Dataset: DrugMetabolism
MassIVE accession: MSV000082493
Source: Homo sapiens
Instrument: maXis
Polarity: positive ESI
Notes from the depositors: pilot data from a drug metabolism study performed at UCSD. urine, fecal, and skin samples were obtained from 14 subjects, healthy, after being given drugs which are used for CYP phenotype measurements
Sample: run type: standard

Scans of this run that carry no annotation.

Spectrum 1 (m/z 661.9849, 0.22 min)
661.9915=0.19
659.9849=1.00
629.9347=0.04
622.0276=0.18
609.8707=0.03
540.0129=0.04
524.9157=0.04
508.8609=0.03
489.1129=0.03
466.8864=0.04
462.8730=0.03
423.1812=0.04
420.8794=0.03
414.8966=0.03
403.9975=0.04
398.8830=0.04
386.9190=0.03
370.9384=0.04
226.9496=0.21

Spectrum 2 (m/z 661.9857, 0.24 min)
659.9873=1.00
659.9250=0.07
622.0282=0.55
596.4335=0.07
583.9313=0.06
579.3365=0.10
571.8375=0.07
570.9295=0.07
547.9473=0.07
541.8979=0.07
539.9912=0.05
517.7500=0.07
515.3887=0.07
511.8802=0.06
482.3214=0.06
478.4932=0.07
462.0615=0.09
438.8121=0.05
370.9645=0.06
365.1064=0.15
342.8835=0.07
288.9292=0.06
272.9748=0.05
248.0217=0.05
233.9867=0.05
216.9234=0.05
136.0493=0.06
114.8966=0.06

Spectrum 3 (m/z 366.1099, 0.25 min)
366.1099=0.53
216.9694=0.03
204.0590=0.04
203.0548=1.00
185.0417=0.54

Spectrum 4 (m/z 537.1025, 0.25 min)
490.8282=0.09
417.0468=0.05
375.9707=0.07
373.0389=0.05
367.1110=0.06
366.1148=0.18
365.1083=1.00
292.0652=0.06
278.0178=0.08
232.9306=0.06
231.0284=0.06
225.0385=0.04
220.0392=0.07
203.0619=0.06
194.9853=0.13
194.0039=0.06

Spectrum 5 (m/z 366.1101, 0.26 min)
366.1094=0.86
352.9266=0.03
316.1411=0.03
312.9018=0.04
243.7364=0.03
229.0834=0.03
228.9694=0.03
221.0662=0.06
216.9703=0.08
205.0588=0.05
204.0635=0.07
203.2057=0.04
203.0547=1.00
186.0451=0.07
185.0428=0.24
184.9648=0.04
156.9397=0.03

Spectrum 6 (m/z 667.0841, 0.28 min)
633.0101=0.05
624.0459=0.07
623.0501=0.15
622.0303=1.00
610.8535=0.10
572.9530=0.04
568.8162=0.05
558.0178=0.09
554.1186=0.06
540.0114=0.04
531.7886=0.05
503.7605=0.04
489.9368=0.07
482.2021=0.07
479.8272=0.06
477.9792=0.06
407.1237=0.07
386.8618=0.05
365.1067=0.14
358.9005=0.11
270.9706=0.07
260.9612=0.06
163.0705=0.11

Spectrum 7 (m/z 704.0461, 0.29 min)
646.0209=0.07
645.0149=0.19
644.0101=1.00
643.9296=0.03
365.1101=0.11

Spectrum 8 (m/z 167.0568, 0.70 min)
167.0576=1.00
162.0084=0.02
149.0641=0.01
144.0009=0.05
125.9872=0.10
110.0372=0.08
84.9591=0.11

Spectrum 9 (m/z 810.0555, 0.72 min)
776.9061=0.04
713.9062=0.04
647.9139=0.05
645.9924=0.03
644.0063=0.18
478.8614=0.04
436.9860=0.03
390.0668=0.04
331.9187=0.03
190.0389=0.11
189.0399=1.00

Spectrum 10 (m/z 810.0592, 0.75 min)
719.8779=0.04
665.2701=0.04
644.0154=0.35
634.0008=0.04
624.0073=0.03
605.3898=0.05
593.8658=0.05
532.4498=0.05
527.9270=0.03
524.9308=0.03
478.8878=0.04
476.9889=0.04
475.0368=0.05
410.8963=0.04
397.9122=0.06
363.0073=0.09
230.0703=0.03
211.0268=0.12
189.0405=1.00
165.7934=0.05
83.0233=0.05

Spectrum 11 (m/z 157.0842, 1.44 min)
157.0854=1.00
135.9418=0.05
134.0359=0.12
118.0266=0.14

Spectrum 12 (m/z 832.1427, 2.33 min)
830.3400=0.07
749.9496=0.05
723.7263=0.06
710.7393=0.08
700.7309=0.05
666.7723=0.07
644.0197=0.41
643.9546=0.08
628.8973=0.07
598.7345=0.05
572.7084=0.06
559.0124=0.08
540.8641=0.08
513.8183=0.11
506.8878=0.05
492.8428=0.07
382.8627=0.09
288.9207=0.08
268.9911=0.08
226.9580=0.07
217.0676=0.08
213.1029=0.08
212.1375=0.09
211.1327=1.00

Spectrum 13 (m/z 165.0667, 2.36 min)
165.0677=1.00
150.0358=0.11
143.9971=0.05
137.0706=0.08
135.0551=0.06
123.0661=0.06

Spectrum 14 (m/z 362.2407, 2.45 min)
362.2433=1.00
360.2450=0.04
359.9284=0.04
358.8728=0.07
346.0778=0.03
343.0728=0.07
331.1679=0.07
316.0772=0.05
306.2166=0.05
301.2045=0.06
261.0338=0.06
258.9341=0.08
194.8433=0.03
186.9614=0.03
168.1089=0.11
99.1146=0.05

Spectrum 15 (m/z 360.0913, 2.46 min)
360.0950=0.78
352.9500=0.08
346.0512=0.07
345.0651=0.06
344.0741=0.27
343.0707=0.45
342.0817=0.37
325.0760=0.06
324.0661=0.06
318.1072=0.08
317.0724=0.36
316.0729=0.21
315.0691=1.00
297.0605=0.29
295.0421=0.08
280.9376=0.12
274.0417=0.07
262.0883=0.05
261.1150=0.11
236.0109=0.10
225.0949=0.06
219.0368=0.08
196.0341=0.06
180.0038=0.11
123.0196=0.05
90.9773=0.14
82.9425=0.06

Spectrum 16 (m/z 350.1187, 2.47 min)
350.1234=0.84
348.1819=0.04
348.1223=1.00
346.8040=0.07
324.8724=0.05
301.0843=0.10
294.0767=0.09
264.0167=0.04
245.0675=0.07
144.9927=0.12
127.0522=0.06

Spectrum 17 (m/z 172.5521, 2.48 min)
164.0391=0.51
154.0326=0.11
150.0107=0.07
142.1303=0.08
132.0538=0.18
132.0022=0.06
131.9333=0.08
110.0471=0.09
109.0444=1.00
88.0055=0.08

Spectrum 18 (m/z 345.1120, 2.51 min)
343.0678=0.35
327.0846=0.37
318.0630=0.15
315.0627=1.00
312.0843=0.32
305.0716=0.16
300.0661=0.23
297.0614=0.70
274.0460=0.20
216.8499=0.24
158.9619=0.45

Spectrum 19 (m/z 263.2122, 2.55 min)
263.2132=0.37
261.2052=1.00
202.1318=0.06
201.1265=0.08
200.1171=0.13
199.1124=0.13
158.0674=0.03
157.0672=0.03
133.0656=0.05

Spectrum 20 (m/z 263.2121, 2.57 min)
263.2119=0.43
261.2056=1.00
202.1329=0.14
201.1270=0.11
200.1143=0.18
199.1145=0.08
158.0680=0.04
157.0664=0.04
145.0637=0.04

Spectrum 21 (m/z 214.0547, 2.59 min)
214.0550=1.00
199.0543=0.02
198.0467=0.02
197.0521=0.16
196.0433=0.48
182.0324=0.02
180.0103=0.02
177.9975=0.02
166.0868=0.12
164.0175=0.04

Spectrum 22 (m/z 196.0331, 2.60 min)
196.0367=1.00
182.0139=0.03
181.0188=0.02
180.9985=0.03
180.0192=0.04
179.1037=0.03
179.0354=0.04
178.0181=0.03
172.9743=0.03
166.0322=0.04
164.0597=0.08
163.0509=0.12
149.0970=0.04
149.0388=0.03
148.0640=0.03
137.0415=0.03
133.0424=0.04
123.0180=0.03
122.9160=0.01
121.0411=0.03
120.0622=0.03
118.8500=0.02
98.9915=0.04

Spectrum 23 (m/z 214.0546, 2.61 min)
214.0551=1.00
198.0451=0.03
197.0512=0.11
196.0440=0.65
178.0287=0.02
166.0846=0.06
164.0141=0.03

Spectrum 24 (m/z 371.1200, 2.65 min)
371.1195=1.00
366.9873=0.05
360.0009=0.03
350.2719=0.03
328.9862=0.05
328.8865=0.04
327.1214=0.03
318.9934=0.04
314.7563=0.03
314.1519=0.07
313.1394=0.20
311.1198=0.03
300.2464=0.02
300.1272=0.07
299.1289=0.08
298.1184=0.57
297.1430=0.05
280.1156=0.05
279.1063=0.03
271.1199=0.05
270.1243=0.06
269.9375=0.03
268.1413=0.02
252.1190=0.08
209.0119=0.04
99.9378=0.06

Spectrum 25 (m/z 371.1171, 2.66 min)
371.1211=1.00
348.9801=0.04
347.9914=0.05
344.1070=0.13
340.0189=0.07
339.0930=0.03
326.9976=0.04
316.2034=0.04
315.8899=0.04
313.1449=0.17
312.1405=0.05
311.0664=0.04
299.1259=0.22
298.1184=0.54
288.8337=0.04
280.1093=0.04
279.0971=0.03
258.1936=0.04
253.1199=0.03
252.1103=0.05
250.8098=0.06
248.9620=0.05
248.8060=0.03
244.9041=0.05
236.0332=0.03
171.1272=0.06
147.0663=0.03

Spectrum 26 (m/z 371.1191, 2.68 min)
371.1184=1.00
369.1898=0.04
346.9601=0.04
333.0756=0.03
315.1413=0.04
313.1454=0.32
312.1330=0.06
309.0044=0.07
299.1138=0.14
298.1184=0.28
298.0671=0.04
296.1078=0.05
295.1185=0.04
290.9843=0.04
284.0873=0.04
280.1109=0.11
279.1057=0.04
267.1312=0.04
266.8222=0.04
266.1307=0.04
253.1259=0.03
253.0840=0.04
229.0960=0.04
219.9253=0.04
137.0027=0.07

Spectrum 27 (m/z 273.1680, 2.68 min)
273.1676=1.00
271.1535=0.05
268.9524=0.08
256.1689=0.04
233.9626=0.07
232.9265=0.09
230.8101=0.06
207.0523=0.04
204.9395=0.06
168.9942=0.07
137.1008=0.08

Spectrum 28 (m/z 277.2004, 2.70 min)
277.2001=1.00
275.2264=0.04
236.8155=0.04
227.1406=0.05
222.9760=0.08
206.0781=0.11
199.1115=0.06
119.0830=0.08
80.9458=0.08

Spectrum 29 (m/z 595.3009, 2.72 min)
584.7722=0.07
534.1813=0.10
518.8065=0.13
507.9841=0.04
479.8942=0.15
438.9286=0.08
437.1320=0.09
436.0441=0.08
412.7594=0.06
409.8399=0.09
403.8642=0.06
360.1042=0.05
353.0522=0.10
352.1884=0.06
348.8222=0.06
346.9917=0.07
338.8122=0.05
299.1605=0.25
298.7477=0.05
298.1554=1.00
296.9805=0.10
284.8459=0.10
219.0710=0.10

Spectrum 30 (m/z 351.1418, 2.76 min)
200.0563=0.12
199.0627=0.20
198.0597=1.00
182.0468=0.14
181.0557=0.04
180.0483=0.13
169.1060=0.04
168.1030=0.22
152.0928=0.18
151.1002=0.57
150.0906=0.07
136.0765=0.19

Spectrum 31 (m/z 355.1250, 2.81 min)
355.1226=1.00
336.0238=0.05
328.1094=0.04
299.1589=0.05
298.1511=0.05
297.1491=0.42
297.1110=0.05
296.1427=0.15
296.1001=0.04
285.1478=0.07
283.1248=0.13
282.1222=0.18
281.1646=0.04
281.1146=0.05
279.1240=0.04
269.0940=0.05
267.1299=0.04
266.1041=0.04
254.1261=0.11
251.2383=0.05
251.1095=0.03
245.0667=0.03
237.1158=0.04
190.0310=0.03
164.0809=0.05
162.0816=0.06
150.0715=0.05
149.0724=0.18

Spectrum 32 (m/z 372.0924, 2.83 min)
372.0918=1.00
370.1231=0.10
354.0765=0.21
353.0566=0.07
340.1014=0.07
327.0864=0.26
326.0951=0.20
313.1247=0.06
301.0704=0.07
300.0786=0.05
299.0721=0.29
298.1166=0.09
284.0588=0.06
282.1262=0.05
272.7967=0.07
268.8954=0.07
261.0457=0.05
258.0396=0.08
246.0979=0.05
222.7634=0.08
221.0376=0.13
221.0087=0.09
220.0317=0.09
217.0403=0.10
202.0146=0.07
191.0895=0.07
190.0828=0.12
190.0272=0.15

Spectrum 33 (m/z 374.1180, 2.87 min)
374.1188=1.00
372.1247=0.06
372.0958=0.04
346.0924=0.02
344.1161=0.04
342.0975=0.04
341.0790=0.03
328.9818=0.02
328.3698=0.03
328.0665=0.02
325.9641=0.04
315.0975=0.03
313.1053=0.02
312.1588=0.02
312.1009=0.21
300.0815=0.04
299.0769=0.04
297.0724=0.02
294.1084=0.06
285.1107=0.03
284.1059=0.03
283.0858=0.03
274.9626=0.02
243.9364=0.04
222.0316=0.04
219.0895=0.02
194.9956=0.04
88.0989=0.02

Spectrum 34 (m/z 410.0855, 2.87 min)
410.0854=0.05
350.9083=0.05
333.1480=0.08
331.1268=0.19
330.1292=1.00
330.0884=0.03
330.0412=0.03
321.9069=0.05
313.0889=0.04
306.8033=0.05
297.1411=0.11
265.0868=0.04
186.9462=0.04
184.0745=0.05
183.0723=0.05
182.1156=0.03
182.0641=0.44
151.1016=0.06
149.0697=0.05
120.0785=0.07

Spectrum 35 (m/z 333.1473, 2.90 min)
333.1471=1.00
331.1318=0.53
331.0208=0.03
300.1683=0.17
299.1662=0.03
298.1462=0.07
297.1485=0.04
293.9725=0.02
237.0822=0.02
184.0631=0.06
183.0651=0.29
182.0648=0.60
168.1014=0.03
168.0416=0.02
166.0361=0.05
163.0111=0.02
152.0896=0.28
151.0985=0.14
150.0926=0.17
150.0703=0.06
149.0693=0.09
137.0787=0.03
121.0842=0.03
120.0811=0.06

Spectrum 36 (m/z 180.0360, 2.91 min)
180.0363=1.00
166.0173=0.05
165.0127=0.40
137.0156=0.05
134.9459=0.04

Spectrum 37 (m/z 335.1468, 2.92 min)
335.1460=0.09
333.2112=0.03
333.1473=1.00
301.1712=0.06
300.1689=0.11
299.1631=0.05
250.9259=0.03
182.0649=0.26
177.0566=0.03
168.1055=0.05
166.0304=0.03
152.0942=0.19
151.1036=0.07
150.0924=0.12
120.0814=0.06

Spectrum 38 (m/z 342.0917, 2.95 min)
342.0910=1.00
330.1441=0.05
328.0695=0.20
327.0790=0.03
326.1095=0.08
326.0624=0.05
325.0768=0.04
324.0681=0.21
318.8867=0.05
318.0892=0.05
315.0633=0.05
313.1044=0.03
313.0489=0.04
309.0629=0.04
299.0609=0.03
295.0872=0.03
294.0788=0.05
291.8848=0.06
283.0930=0.05
280.0732=0.12
269.1033=0.05
266.0976=0.04
256.7329=0.03
254.0956=0.05
242.0434=0.04
231.0316=0.05
230.0671=0.06
203.0383=0.08

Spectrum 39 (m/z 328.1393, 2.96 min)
326.0907=0.71
314.0988=0.19
313.0854=0.60
298.1533=0.15
297.1476=0.48
296.1412=0.32
295.1302=0.28
294.1263=0.33
286.0519=0.18
282.1148=0.20
281.1127=0.16
280.1096=0.97
269.1296=0.63
268.1075=0.18
255.1172=0.39
254.1038=0.30
224.8862=0.15
182.0645=1.00
168.1044=0.20
168.0338=0.18
151.0980=0.22
150.0931=0.45
150.0773=0.15
149.0712=0.54
147.0560=0.15
136.0766=0.20
120.0817=0.23
112.8582=0.17

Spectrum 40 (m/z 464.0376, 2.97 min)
464.0386=0.48
434.9101=0.13
430.9717=0.08
427.0089=0.09
423.0222=0.08
420.8633=0.10
385.0903=0.09
361.1052=0.15
357.0151=0.12
355.2402=0.11
331.1309=0.17
330.1224=0.10
330.0097=0.10
329.1193=0.08
329.0294=0.07
328.1209=0.67
321.1418=0.38
320.1384=1.00
313.0913=0.08
285.1352=0.11
282.1201=0.22
273.1312=0.09
268.9862=0.10
268.1459=0.10
256.9247=0.17
234.0796=0.13
182.0595=0.08
143.9669=0.13

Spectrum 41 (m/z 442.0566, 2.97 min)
419.8121=0.05
364.0848=0.05
363.0991=0.17
362.1009=0.35
362.0628=0.05
360.9194=0.08
343.0958=0.10
340.9911=0.06
338.8274=0.07
328.1137=0.06
328.0744=0.05
324.8729=0.07
312.0545=0.06
306.8849=0.05
298.1360=0.07
297.1490=0.07
297.1334=0.06
288.9208=0.06
282.1234=0.05
267.1545=0.05
183.0664=0.31
182.0637=1.00
180.0523=0.05
168.0516=0.06
162.0830=0.04
151.0985=0.04
149.0726=0.09
122.0998=0.06

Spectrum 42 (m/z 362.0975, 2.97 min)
360.0914=0.47
343.2942=0.36
341.0151=0.29
334.0520=0.61
329.1169=0.29
318.9332=0.35
315.0605=0.24
313.1322=0.27
300.1286=0.28
299.1252=1.00
298.0510=0.44
297.1407=0.31
297.0622=0.29
296.1010=0.25
284.0893=0.34
282.1329=0.39
281.1175=0.37
272.1239=0.31
269.1178=0.38
211.0912=0.32
201.1217=0.40
184.0989=0.32
182.0623=0.34
167.0939=0.23
158.9671=0.27
149.0672=0.35
142.0513=0.31
90.9755=0.43

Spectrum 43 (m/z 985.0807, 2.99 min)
644.0067=0.41
367.0655=0.03
366.0651=0.25
365.0650=0.22
364.0628=1.00
336.0524=0.04
334.0540=0.10

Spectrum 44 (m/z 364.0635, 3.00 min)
364.0662=1.00
362.2461=0.07
354.0483=0.05
352.0659=0.29
348.1742=0.03
337.0721=0.03
336.0498=0.36
335.0372=0.04
334.7097=0.05
334.0531=0.71
332.3748=0.04
304.2661=0.04
300.1269=0.03
299.1264=0.03
285.0617=0.03
271.1289=0.06
271.1002=0.05
242.9760=0.04
214.0491=0.04
124.9947=0.03
99.9830=0.05
83.0212=0.04

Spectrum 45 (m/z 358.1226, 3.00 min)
358.1249=1.00
343.0105=0.03
329.1211=0.06
327.0991=0.05
326.0986=0.18
325.1459=0.03
324.0792=0.02
314.0894=0.03
311.1281=0.04
311.0629=0.04
310.1186=0.14
299.1259=0.04
298.9895=0.03
297.1052=0.10
297.0499=0.02
296.1048=0.42
295.0917=0.02
285.1361=0.02
281.0800=0.02
280.0695=0.03
269.1093=0.02
268.1017=0.02
267.1426=0.05
235.0451=0.03
230.1443=0.04
225.0806=0.02
193.0226=0.03
143.1431=0.03

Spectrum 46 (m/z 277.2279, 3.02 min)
277.2276=0.28
275.2211=1.00
216.1475=0.16
215.1440=0.15
214.1302=0.07
213.1283=0.11
171.0824=0.05
147.0800=0.05

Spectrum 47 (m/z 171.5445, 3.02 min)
168.0652=0.16
164.0436=0.24
163.0415=0.46
156.0613=0.09
152.0713=0.15
149.0341=0.18
145.0544=1.00
131.0505=0.20
128.0628=0.13
121.0405=0.14
113.0731=0.11
111.0382=0.37
97.0452=0.15

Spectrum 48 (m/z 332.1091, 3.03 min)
332.1094=0.58
330.1120=1.00
296.1456=0.04
295.1422=0.18
294.1363=0.03
253.1074=0.03
248.0588=0.03

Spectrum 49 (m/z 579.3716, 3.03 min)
275.2185=0.19
273.2036=0.27
272.2018=1.00
215.1450=0.03

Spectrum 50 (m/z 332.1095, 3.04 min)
332.1095=0.57
330.1119=1.00
296.1455=0.05
295.1423=0.22
294.1336=0.04
253.1068=0.03
248.0580=0.03

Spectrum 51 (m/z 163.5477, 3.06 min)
161.0392=0.24
155.0483=0.46
150.0378=1.00
144.9959=0.49
140.0422=0.49
136.0634=0.44
129.0489=0.54
122.0413=0.52
116.0463=0.56
